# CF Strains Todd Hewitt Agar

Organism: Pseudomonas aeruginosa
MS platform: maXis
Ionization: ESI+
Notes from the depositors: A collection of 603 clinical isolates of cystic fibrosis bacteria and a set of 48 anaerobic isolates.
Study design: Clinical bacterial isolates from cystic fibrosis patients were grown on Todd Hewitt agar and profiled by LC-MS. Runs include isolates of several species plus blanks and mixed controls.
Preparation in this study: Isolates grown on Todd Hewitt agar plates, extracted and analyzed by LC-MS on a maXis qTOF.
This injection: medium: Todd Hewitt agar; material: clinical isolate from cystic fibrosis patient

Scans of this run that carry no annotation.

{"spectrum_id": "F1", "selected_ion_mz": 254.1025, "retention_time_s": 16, "x": [195.067,125.042,167.078,98.038,122.067,140.036,194.083,99.043,110.045,196.069,168.084,154.038,254.100,194.053], "intensity": [100,49,35,32,18,13,8,6,6,6,6,5,5,4]}

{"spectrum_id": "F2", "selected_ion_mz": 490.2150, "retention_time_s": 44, "x": [203.102,217.080,171.078,244.095,227.065,156.074,173.055,189.083,129.062,141.100,120.075,227.109,328.186,365.211], "intensity": [100,35,20,18,17,16,16,15,14,14,13,12,10,10]}

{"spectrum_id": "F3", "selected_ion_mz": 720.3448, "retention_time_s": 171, "x": [358.170,244.127,215.138,226.122,428.211,314.172,301.151,554.297,341.146,605.301,341.185,606.389,297.159,359.173], "intensity": [100,63,42,36,34,34,25,25,25,24,21,21,21,20]}

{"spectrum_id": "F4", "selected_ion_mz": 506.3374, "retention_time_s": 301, "x": [506.339,413.264,214.861,444.193,276.019,297.201,131.002,322.046,289.131,116.075,155.105,142.123,280.096,357.182], "intensity": [100,70,53,52,47,44,43,43,42,41,39,38,38,38]}

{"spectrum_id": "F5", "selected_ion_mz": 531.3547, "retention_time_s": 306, "x": [531.355,235.117,229.156,314.059,372.937,101.062,383.102,127.083,209.093,237.125,176.071,371.070,288.915,513.357], "intensity": [100,34,22,16,14,13,13,12,12,12,12,11,11,11]}

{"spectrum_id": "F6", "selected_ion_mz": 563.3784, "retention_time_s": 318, "x": [563.376,84.084,259.960,341.713,372.991,319.671,207.976,428.670,227.038,293.147,480.207,169.096,339.189,278.193], "intensity": [100,13,13,12,12,12,11,11,11,11,11,11,11,11]}

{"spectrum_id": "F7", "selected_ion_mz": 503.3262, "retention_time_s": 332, "x": [244.167,260.162,245.169,261.165,352.184,294.936,251.091,234.016,244.209,272.900,271.014,293.164,202.101,209.999], "intensity": [100,84,22,13,11,10,10,9,9,9,9,9,9,9]}

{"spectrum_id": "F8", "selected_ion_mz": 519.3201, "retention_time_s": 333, "x": [260.163,261.161,244.168,290.010,263.085,505.175,204.104,259.931,387.000,131.002,140.141,282.988,247.942,160.871], "intensity": [100,25,14,13,12,11,11,11,11,10,10,10,10,10]}

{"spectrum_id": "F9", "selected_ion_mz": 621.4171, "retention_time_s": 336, "x": [621.420,540.014,136.053,154.161,136.072,302.146,592.693,170.092,478.983,466.999,303.936,619.423,329.048,424.978], "intensity": [100,14,10,10,9,9,9,9,9,9,8,8,8,8]}

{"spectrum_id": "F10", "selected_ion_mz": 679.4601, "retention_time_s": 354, "x": [679.463,606.940,666.954,356.106,338.067,550.986,155.093,149.031,418.125,334.018,435.024,151.003,399.918,449.717], "intensity": [100,17,15,15,14,14,14,13,13,13,13,12,12,12]}

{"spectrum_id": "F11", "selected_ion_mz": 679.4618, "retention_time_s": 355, "x": [679.460,437.196,209.111,176.066,371.113,136.031,335.958,447.944,405.043,252.878,401.111,373.030,601.974,567.080], "intensity": [100,14,9,8,8,7,7,7,6,6,6,6,6,6]}

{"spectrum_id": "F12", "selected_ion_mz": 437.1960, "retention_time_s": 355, "x": [437.195,264.950,253.951,246.979,313.120,188.098,246.186,257.020,271.110,287.144,228.978,230.140,290.001,110.068], "intensity": [100,21,19,17,17,17,16,16,16,15,15,15,14,14]}

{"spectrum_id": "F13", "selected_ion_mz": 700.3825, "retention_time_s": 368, "x": [286.179,287.182,437.192,438.192,573.104,389.211,113.839,286.331,164.951,663.193,558.241,280.858,342.062,212.113], "intensity": [100,19,11,9,5,4,4,4,3,3,3,3,3,3]}

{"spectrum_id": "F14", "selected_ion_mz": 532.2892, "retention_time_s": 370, "x": [437.192,438.196,119.086,439.197,285.186,346.710,437.067,263.130,437.262,206.063,131.002,229.158,277.080,249.981], "intensity": [100,88,24,18,12,10,9,9,8,8,8,8,8,7]}

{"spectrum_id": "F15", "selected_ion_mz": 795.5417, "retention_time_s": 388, "x": [795.545,701.620,791.641,135.049,202.098,399.965,116.040,191.007,551.891,760.941,371.192,793.466,421.322,438.876], "intensity": [100,15,14,14,13,12,12,12,12,12,11,11,11,11]}

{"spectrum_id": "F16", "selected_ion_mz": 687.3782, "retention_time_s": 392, "x": [409.190,410.194,335.155,411.191,353.163,595.328,354.170,317.142,323.161,308.667,169.018,336.152,596.304,607.115], "intensity": [100,26,23,11,11,8,7,6,6,5,5,5,5,4]}

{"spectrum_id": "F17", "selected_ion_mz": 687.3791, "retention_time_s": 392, "x": [409.189,410.193,353.164,317.138,335.154,595.331,336.149,411.194,413.270,371.177,324.205,335.654,317.043,339.145], "intensity": [100,38,27,22,21,13,11,9,8,7,7,7,7,7]}

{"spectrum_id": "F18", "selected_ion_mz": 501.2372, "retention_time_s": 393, "x": [335.151,409.188,353.162,317.141,336.155,318.148,337.148,336.190,130.999,371.165,189.009,207.226,226.062,354.120], "intensity": [100,89,84,45,23,22,16,15,14,12,11,11,10,10]}

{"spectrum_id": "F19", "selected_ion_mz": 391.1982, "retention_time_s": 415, "x": [245.105,245.027,149.022,203.023,191.023,263.112,185.012,85.035,287.115,103.038,203.099,187.082,264.129,301.133], "intensity": [100,85,81,77,61,57,47,45,40,38,38,37,36,35]}

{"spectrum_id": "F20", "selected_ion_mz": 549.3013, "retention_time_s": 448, "x": [379.170,380.171,233.110,149.018,104.991,381.177,233.138,224.106,247.282,319.231,468.977,79.052,95.086,417.836], "intensity": [100,29,21,18,13,10,9,9,8,8,8,8,8,7]}

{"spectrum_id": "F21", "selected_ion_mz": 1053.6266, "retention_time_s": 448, "x": [549.301,550.304,551.309,151.005,549.414,379.166,549.199,550.388,341.158,528.319,552.143,565.300,791.289,413.237], "intensity": [100,28,14,7,7,7,6,6,6,6,6,6,6,6]}

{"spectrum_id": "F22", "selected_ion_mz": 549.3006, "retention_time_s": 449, "x": [379.170,380.171,549.302,233.111,221.072,379.235,407.302,149.020,484.206,182.123,267.174,104.994,324.327,197.968], "intensity": [100,25,16,13,7,7,7,7,7,7,7,6,6,6]}

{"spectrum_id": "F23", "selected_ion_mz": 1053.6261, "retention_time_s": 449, "x": [549.299,550.304,379.168,549.424,551.300,550.388,548.357,452.943,840.607,317.751,559.022,369.150,437.203,562.295], "intensity": [100,32,13,10,10,10,9,8,8,8,8,8,8,8]}

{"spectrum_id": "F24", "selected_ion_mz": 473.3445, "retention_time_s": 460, "x": [473.345,226.107,347.940,215.007,278.916,321.896,132.101,307.195,282.149,185.016,219.084,341.070,265.920,149.018], "intensity": [100,13,11,11,11,11,10,10,10,10,9,9,9,9]}

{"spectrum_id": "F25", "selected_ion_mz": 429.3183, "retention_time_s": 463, "x": [429.318,332.921,268.080,111.052,205.983,210.905,216.096,263.036,340.387,391.309,427.444,248.866,357.227,254.143], "intensity": [100,12,10,10,10,10,9,9,8,8,8,8,8,7]}

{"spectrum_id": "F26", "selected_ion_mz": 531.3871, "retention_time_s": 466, "x": [531.386,149.103,232.119,236.244,137.131,111.117,235.133,513.390,51.993,245.129,301.090,245.017,247.047,303.984], "intensity": [100,16,15,15,14,14,13,13,13,13,13,12,12,12]}

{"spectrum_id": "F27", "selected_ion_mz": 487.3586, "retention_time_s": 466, "x": [487.362,140.007,350.076,485.286,303.232,433.300,333.088,161.010,373.229,215.098,371.154,193.112,289.158,149.009], "intensity": [100,19,17,17,16,16,15,15,14,14,14,14,13,12]}

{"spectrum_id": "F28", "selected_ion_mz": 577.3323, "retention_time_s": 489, "x": [379.169,380.171,407.200,233.112,408.211,577.334,409.209,104.993,243.129,575.433,169.018,239.092,105.991,351.237], "intensity": [100,29,27,20,14,12,12,11,7,7,6,6,6,6]}

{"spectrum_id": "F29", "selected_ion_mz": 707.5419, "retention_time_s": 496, "x": [365.265,366.268,147.063,163.150,199.170,293.119,181.161,275.111,195.117,328.334,446.777,151.144,258.107,111.047], "intensity": [100,39,32,16,16,9,9,8,8,8,7,7,7,7]}

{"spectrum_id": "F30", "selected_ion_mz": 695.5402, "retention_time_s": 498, "x": [365.265,353.264,366.270,363.279,367.270,441.298,692.462,353.132,366.311,210.057,367.084,239.261,363.856,379.340], "intensity": [100,39,27,9,9,7,7,7,7,6,6,6,6,6]}

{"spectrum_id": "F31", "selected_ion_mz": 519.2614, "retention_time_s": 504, "x": [519.261,517.371,363.178,252.138,363.223,360.806,124.081,104.970,137.094,202.183,273.176,251.053,157.067,477.340], "intensity": [100,22,18,17,16,15,14,14,14,14,14,13,13,13]}

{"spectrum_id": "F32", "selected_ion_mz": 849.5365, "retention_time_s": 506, "x": [519.260,520.260,353.267,551.501,497.288,521.267,379.283,769.530,164.916,158.963,469.149,519.153,354.266,240.101], "intensity": [100,39,23,15,12,12,11,10,10,10,9,9,9,8]}

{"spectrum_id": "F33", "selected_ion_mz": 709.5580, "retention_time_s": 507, "x": [353.265,379.280,354.267,380.285,378.334,379.329,363.276,378.291,377.271,382.293,706.390,285.240,129.087,349.273], "intensity": [100,98,18,15,12,9,9,7,7,7,5,5,5,5]}

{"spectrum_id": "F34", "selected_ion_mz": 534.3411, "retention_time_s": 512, "x": [534.340,422.214,497.282,363.172,349.674,489.381,265.263,175.025,483.125,480.294,335.225,308.119,154.084,247.089], "intensity": [100,39,15,14,13,12,12,11,11,11,10,10,10,10]}

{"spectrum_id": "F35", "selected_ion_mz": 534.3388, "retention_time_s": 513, "x": [534.340,422.211,176.068,335.214,381.132,479.276,531.383,442.268,466.359,428.176,349.663,478.267,198.091,130.995], "intensity": [100,77,21,17,17,16,15,15,15,14,14,14,13,13]}

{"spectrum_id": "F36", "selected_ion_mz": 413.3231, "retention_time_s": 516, "x": [413.324,191.040,172.058,173.071,410.480,165.048,172.092,101.064,121.099,202.101,171.063,361.996,321.058,411.669], "intensity": [100,11,10,10,10,10,10,9,9,9,8,8,8,7]}

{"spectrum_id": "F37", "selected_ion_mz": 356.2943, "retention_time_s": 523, "x": [356.296,172.075,159.067,214.128,109.104,200.108,184.073,186.224,121.062,235.835,284.190,228.132,230.166,256.176], "intensity": [100,16,15,7,5,5,5,5,5,5,5,4,4,4]}

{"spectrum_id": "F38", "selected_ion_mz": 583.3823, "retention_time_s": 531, "x": [583.380,437.327,239.162,421.257,283.263,386.228,385.219,438.336,246.145,235.149,376.069,249.864,439.321,117.088], "intensity": [100,51,35,31,26,25,20,18,13,13,13,12,12,12]}

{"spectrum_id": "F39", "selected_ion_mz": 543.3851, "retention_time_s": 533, "x": [543.386,224.064,210.060,233.077,194.085,273.261,507.304,227.047,236.804,242.283,202.956,322.199,334.163,491.044], "intensity": [100,19,15,14,14,14,14,13,13,13,12,12,12,12]}

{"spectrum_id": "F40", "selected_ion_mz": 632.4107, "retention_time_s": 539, "x": [632.414,572.389,460.266,521.288,573.391,463.229,630.393,518.265,520.286,461.272,575.367,187.076,331.202,226.122], "intensity": [100,41,38,29,23,20,19,16,16,16,15,15,15,14]}

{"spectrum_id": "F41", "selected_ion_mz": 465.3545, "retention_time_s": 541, "x": [465.355,353.222,251.192,307.209,278.140,99.044,149.096,168.977,226.128,256.204,123.047,128.104,250.145,317.149], "intensity": [100,17,8,7,7,7,7,7,7,6,6,6,6,6]}

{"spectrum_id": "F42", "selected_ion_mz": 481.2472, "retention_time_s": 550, "x": [481.243,478.322,79.974,258.041,425.186,400.195,276.085,301.142,479.357,348.152,129.066,479.314,176.073,475.370], "intensity": [100,16,16,15,15,14,13,13,13,13,12,12,12,11]}

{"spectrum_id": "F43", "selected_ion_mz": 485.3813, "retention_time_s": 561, "x": [485.381,107.089,421.220,117.073,305.171,388.988,124.044,172.972,424.371,206.109,352.252,182.897,222.114,264.842], "intensity": [100,11,10,10,10,9,9,9,8,8,8,8,7,7]}

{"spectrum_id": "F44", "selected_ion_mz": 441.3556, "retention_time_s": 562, "x": [441.354,438.503,210.905,109.065,162.059,205.168,220.779,79.052,310.315,221.022,439.338,437.374,267.199,198.990], "intensity": [100,12,11,11,10,10,9,9,9,9,9,8,8,8]}

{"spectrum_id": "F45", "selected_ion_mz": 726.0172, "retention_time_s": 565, "x": [685.437,686.444,186.122,687.438,723.435,685.517,241.074,175.133,569.391,205.159,214.815,197.082,429.279,157.099], "intensity": [100,48,15,10,9,8,7,7,6,6,5,5,5,5]}

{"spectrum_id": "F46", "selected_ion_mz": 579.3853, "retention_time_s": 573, "x": [537.310,579.388,538.308,539.313,577.371,379.197,334.951,365.792,508.253,528.680,224.135,357.148,555.313,576.881], "intensity": [100,45,26,24,23,12,12,11,11,11,11,11,11,11]}

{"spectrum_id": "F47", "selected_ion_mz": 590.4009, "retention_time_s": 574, "x": [590.402,177.094,193.123,588.553,478.277,261.208,572.535,181.954,401.030,403.283,459.322,171.139,211.090,153.051], "intensity": [100,38,29,26,23,19,19,18,18,17,17,17,16,16]}

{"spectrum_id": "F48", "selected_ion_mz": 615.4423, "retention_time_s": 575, "x": [615.446,550.378,612.608,285.014,447.387,109.029,288.195,400.306,164.102,87.044,267.147,251.094,494.331,221.139], "intensity": [100,12,12,10,10,10,9,9,9,8,8,8,8,8]}

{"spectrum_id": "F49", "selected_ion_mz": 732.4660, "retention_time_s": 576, "x": [732.465,184.072,591.526,728.983,687.451,592.532,89.909,87.043,592.566,131.041,250.311,312.982,369.043,285.193], "intensity": [100,65,47,41,35,18,18,18,16,15,15,15,15,14]}

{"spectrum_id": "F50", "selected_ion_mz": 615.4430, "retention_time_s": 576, "x": [615.445,309.247,72.012,123.935,469.354,546.375,310.840,166.090,357.062,414.349,613.379,162.908,286.174,272.125], "intensity": [100,13,13,11,10,10,10,10,10,10,10,10,10,10]}

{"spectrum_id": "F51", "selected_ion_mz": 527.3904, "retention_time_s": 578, "x": [527.391,495.795,133.085,283.285,431.386,217.858,95.086,525.071,147.117,135.023,461.238,329.246,383.312,317.148], "intensity": [100,11,11,11,10,10,9,9,9,9,9,9,8,8]}

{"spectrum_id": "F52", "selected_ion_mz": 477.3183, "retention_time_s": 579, "x": [477.318,153.054,365.192,311.293,253.072,366.200,173.011,205.991,349.180,475.255,222.131,235.060,97.065,233.077], "intensity": [100,28,27,12,11,10,10,10,9,9,9,9,9,9]}

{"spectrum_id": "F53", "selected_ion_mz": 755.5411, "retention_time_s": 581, "x": [117.090,280.150,215.144,157.109,186.121,753.550,382.289,402.732,132.104,264.173,175.136,366.191,367.322,130.159], "intensity": [100,94,56,55,40,39,38,38,36,36,35,34,33,33]}

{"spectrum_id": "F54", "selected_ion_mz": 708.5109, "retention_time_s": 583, "x": [551.327,663.453,607.390,495.260,608.393,552.332,664.461,665.461,496.267,439.200,553.328,157.087,383.149,609.401], "intensity": [100,87,71,43,43,28,27,21,18,16,15,13,13,13]}

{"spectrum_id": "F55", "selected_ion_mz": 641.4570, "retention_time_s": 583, "x": [477.318,641.448,280.155,478.327,262.141,298.168,584.393,581.422,232.133,586.411,278.138,638.422,271.181,205.170], "intensity": [100,83,34,31,30,25,25,23,22,20,19,19,18,16]}

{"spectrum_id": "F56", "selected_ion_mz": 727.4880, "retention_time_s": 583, "x": [685.437,686.438,727.487,687.439,560.387,361.211,388.243,277.149,667.486,304.155], "intensity": [100,35,14,13,5,5,4,4,3,3]}

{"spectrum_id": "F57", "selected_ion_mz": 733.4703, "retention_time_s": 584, "x": [733.470,184.070,672.441,288.157,731.486,591.535,561.400,306.165,324.178,157.107,730.480,290.166,560.399,350.924], "intensity": [100,71,62,55,40,38,34,33,32,30,30,28,28,26]}

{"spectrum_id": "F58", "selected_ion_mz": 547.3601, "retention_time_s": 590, "x": [157.082,413.264,301.138,414.269,302.147,127.113,109.102,239.104,121.066,155.134,255.086,158.089,111.119,112.064], "intensity": [100,70,30,23,19,10,10,10,9,9,9,9,8,8]}

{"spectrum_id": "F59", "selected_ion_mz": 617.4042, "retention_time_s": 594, "x": [617.407,157.119,615.588,613.564,615.453,140.144,249.114,89.057,115.075,583.452,177.117,199.131,573.040,175.033], "intensity": [100,29,25,19,18,17,15,14,13,13,13,13,13,13]}

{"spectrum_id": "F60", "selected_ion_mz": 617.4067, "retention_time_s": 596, "x": [617.403,615.580,157.118,291.207,176.066,615.410,206.146,284.814,615.431,159.104,216.163,177.117,207.143,329.185], "intensity": [100,37,31,29,28,24,24,23,22,19,19,19,19,18]}

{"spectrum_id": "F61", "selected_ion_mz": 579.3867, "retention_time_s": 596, "x": [579.391,577.379,467.254,465.259,147.077,559.360,429.279,521.305,490.873,107.965,472.302,239.996,193.086,261.183], "intensity": [100,50,35,17,11,11,10,9,9,9,9,8,8,8]}

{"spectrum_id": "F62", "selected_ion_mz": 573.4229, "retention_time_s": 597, "x": [573.423,460.262,247.103,219.102,461.296,241.072,248.085,359.230,465.241,179.028,173.043,331.232,194.127,223.062], "intensity": [100,37,33,32,30,23,22,22,18,16,16,16,15,15]}

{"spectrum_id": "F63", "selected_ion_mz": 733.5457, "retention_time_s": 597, "x": [733.544,591.531,184.072,157.122,184.109,195.148,398.066,278.120,344.770,491.322,175.038,186.123,730.155,175.939], "intensity": [100,38,27,16,15,14,14,14,14,14,14,14,13,13]}

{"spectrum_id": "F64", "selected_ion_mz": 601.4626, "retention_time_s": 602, "x": [601.463,225.136,238.099,293.173,454.448,284.830,599.418,81.071,215.149,210.908,219.175,261.034,376.989,399.800], "intensity": [100,11,11,10,10,10,10,9,9,9,9,9,9,9]}

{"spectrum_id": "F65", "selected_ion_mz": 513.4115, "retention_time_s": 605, "x": [513.411,204.056,469.317,161.058,283.262,121.872,457.284,510.430,411.367,207.074,284.265,184.885,435.400,209.228], "intensity": [100,6,6,5,4,4,4,4,4,4,3,3,3,3]}

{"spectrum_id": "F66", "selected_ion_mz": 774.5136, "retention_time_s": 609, "x": [774.514,772.495,334.167,714.493,355.072,332.149,772.561,389.251,603.384,175.133,719.484,434.298,715.502,316.159], "intensity": [100,20,14,13,11,9,8,8,8,7,6,6,6,6]}

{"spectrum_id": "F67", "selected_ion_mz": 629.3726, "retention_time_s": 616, "x": [629.373,544.365,176.064,500.369,107.087,264.118,274.175,80.949,206.888,453.217,161.015,177.088,235.100,284.827], "intensity": [100,23,22,22,14,14,12,12,12,12,12,12,12,12]}

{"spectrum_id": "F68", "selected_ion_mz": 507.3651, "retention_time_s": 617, "x": [507.366,395.242,505.340,321.746,398.459,188.106,393.234,321.853,187.150,194.229,184.994,490.428,184.892,379.205], "intensity": [100,30,25,14,11,10,10,10,9,9,9,9,9,9]}

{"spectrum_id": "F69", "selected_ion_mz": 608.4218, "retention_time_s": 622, "x": [606.403,605.402,608.424,225.071,327.334,310.312,197.081,496.296,371.165,495.286,493.286,195.136,282.277,207.065], "intensity": [100,94,80,36,36,32,32,27,26,25,25,23,23,23]}

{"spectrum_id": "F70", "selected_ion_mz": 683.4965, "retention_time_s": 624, "x": [683.500,519.364,520.366,335.216,308.146,207.140,391.281,523.476,521.365,288.123,176.065,514.308,574.330,626.436], "intensity": [100,99,58,33,28,26,25,24,24,24,22,19,17,17]}

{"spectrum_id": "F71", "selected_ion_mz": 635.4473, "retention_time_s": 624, "x": [633.434,635.448,523.327,419.233,522.310,521.300,632.442,183.106,523.551,597.377,352.800,372.288,434.327,521.341], "intensity": [100,66,21,19,17,15,14,12,12,12,12,12,12,11]}

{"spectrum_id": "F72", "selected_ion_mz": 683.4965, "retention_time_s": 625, "x": [519.366,683.499,626.440,514.319,645.366,391.277,207.130,288.124,680.481,438.301,448.784,266.089,288.192,216.096], "intensity": [100,46,23,18,18,16,15,13,13,11,11,11,11,11]}

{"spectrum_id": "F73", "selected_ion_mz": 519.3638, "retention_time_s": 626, "x": [519.364,407.233,517.420,307.110,517.334,83.086,235.130,516.352,408.236,405.244,175.944,460.362,200.949,139.072], "intensity": [100,38,27,23,18,17,16,16,16,15,14,14,13,13]}

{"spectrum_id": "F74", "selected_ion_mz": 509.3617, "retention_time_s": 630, "x": [509.358,397.235,398.235,133.090,223.039,371.160,443.193,161.134,379.086,175.036,216.924,247.786,95.084,174.020], "intensity": [100,15,12,12,11,11,11,10,10,10,10,9,9,9]}

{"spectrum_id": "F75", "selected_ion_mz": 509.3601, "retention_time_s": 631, "x": [509.361,397.237,237.122,310.840,398.238,176.039,283.259,313.270,128.072,176.060,257.262,254.239,282.076,269.234], "intensity": [100,17,15,14,14,13,12,12,11,11,11,11,11,11]}

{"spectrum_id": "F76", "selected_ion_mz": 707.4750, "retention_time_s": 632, "x": [707.473,705.465,704.973,704.473,183.184,233.179,239.245,361.236,593.332,200.984,496.296,681.451,163.177,246.148], "intensity": [100,28,25,24,17,14,13,13,12,12,12,12,11,11]}

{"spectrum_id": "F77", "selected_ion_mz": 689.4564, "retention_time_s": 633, "x": [689.457,550.487,549.482,686.446,577.332,309.129,263.130,642.667,686.530,687.461,675.206,97.098,190.903,235.145], "intensity": [100,34,30,30,28,19,15,15,15,15,15,15,14,14]}

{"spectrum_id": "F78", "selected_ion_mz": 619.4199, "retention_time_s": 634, "x": [619.421,507.290,617.448,447.252,176.064,222.199,132.101,225.223,367.014,378.191,595.343,175.034,141.122,326.194], "intensity": [100,31,20,19,18,16,15,14,14,14,14,13,13,13]}

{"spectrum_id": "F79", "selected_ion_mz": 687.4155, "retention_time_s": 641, "x": [687.416,549.496,684.471,550.491,147.004,402.792,492.323,523.478,402.118,481.253,177.109,226.953,312.268,576.638], "intensity": [100,23,12,11,10,10,10,9,9,9,8,8,8,8]}

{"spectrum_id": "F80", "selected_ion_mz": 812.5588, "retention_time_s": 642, "x": [87.044,200.117,261.164,203.129,229.139,705.562,318.751,185.140,145.082,573.364,409.265,117.090,288.688,287.180], "intensity": [100,51,41,39,35,31,28,27,27,27,26,24,24,23]}

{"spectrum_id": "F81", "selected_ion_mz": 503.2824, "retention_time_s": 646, "x": [503.283,457.275,212.154,374.182,501.335,501.371,101.054,143.084,209.087,501.427,189.086,301.007,371.163,497.231], "intensity": [100,23,20,19,18,18,17,16,15,15,15,15,15,15]}

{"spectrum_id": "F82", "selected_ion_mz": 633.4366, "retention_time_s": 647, "x": [633.433,521.305,631.410,269.861,409.177,172.027,585.427,369.800,427.181,383.172,309.118,302.015,123.076,287.160], "intensity": [100,35,30,13,13,13,12,12,12,11,11,11,10,10]}

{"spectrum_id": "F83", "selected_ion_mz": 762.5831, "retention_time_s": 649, "x": [762.582,759.571,760.505,402.826,298.354,660.259,390.267,135.040,175.133,760.581,581.964,310.206,701.572,201.099], "intensity": [100,37,28,20,19,18,18,18,18,17,17,16,16,16]}

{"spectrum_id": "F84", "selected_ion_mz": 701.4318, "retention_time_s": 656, "x": [701.431,698.949,186.118,261.164,86.097,699.459,365.211,200.132,699.417,461.815,200.116,203.129,226.944,348.193], "intensity": [100,7,5,4,4,4,3,3,3,3,3,3,3,3]}

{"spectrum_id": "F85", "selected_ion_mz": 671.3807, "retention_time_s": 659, "x": [671.379,301.182,117.085,547.010,313.175,232.892,329.231,669.583,607.554,218.181,266.900,343.121,216.933,251.163], "intensity": [100,19,16,15,15,15,14,14,13,13,13,12,12,12]}

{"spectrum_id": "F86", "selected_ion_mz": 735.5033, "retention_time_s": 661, "x": [732.438,735.504,239.092,733.445,733.485,526.272,623.366,240.095,675.487,731.521,255.084,257.101,237.073,676.484], "intensity": [100,98,58,45,42,19,19,18,14,14,13,12,12,12]}

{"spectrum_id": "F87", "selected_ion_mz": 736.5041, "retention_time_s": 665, "x": [736.503,239.090,734.491,733.487,647.424,293.170,164.005,675.504,237.076,240.100,239.128,257.102,674.461,221.084], "intensity": [100,91,67,52,40,35,28,26,24,23,23,23,22,21]}

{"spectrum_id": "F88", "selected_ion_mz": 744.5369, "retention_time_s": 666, "x": [744.539,632.404,742.531,741.538,341.224,561.459,186.112,289.953,219.105,319.216,101.062,216.921,372.845,284.126], "intensity": [100,28,20,16,15,15,14,14,13,13,13,12,12,12]}

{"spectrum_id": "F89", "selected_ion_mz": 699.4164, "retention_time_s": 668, "x": [699.414,645.359,117.092,380.740,257.268,175.037,374.686,222.158,262.173,646.387,456.027,497.391,222.973,695.451], "intensity": [100,10,9,6,6,5,5,5,5,5,5,5,5,5]}

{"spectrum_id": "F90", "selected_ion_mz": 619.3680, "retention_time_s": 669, "x": [619.371,616.578,216.923,176.064,481.187,615.573,298.036,295.210,493.020,442.205,393.297,584.379,221.033,312.033], "intensity": [100,52,29,28,27,27,24,23,23,22,20,20,19,19]}

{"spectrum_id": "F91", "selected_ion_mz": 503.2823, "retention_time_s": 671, "x": [503.279,457.270,186.896,211.083,226.950,137.138,301.216,139.069,302.083,311.186,126.851,132.984,172.029,268.998], "intensity": [100,18,16,15,15,15,14,14,14,14,14,13,13,13]}
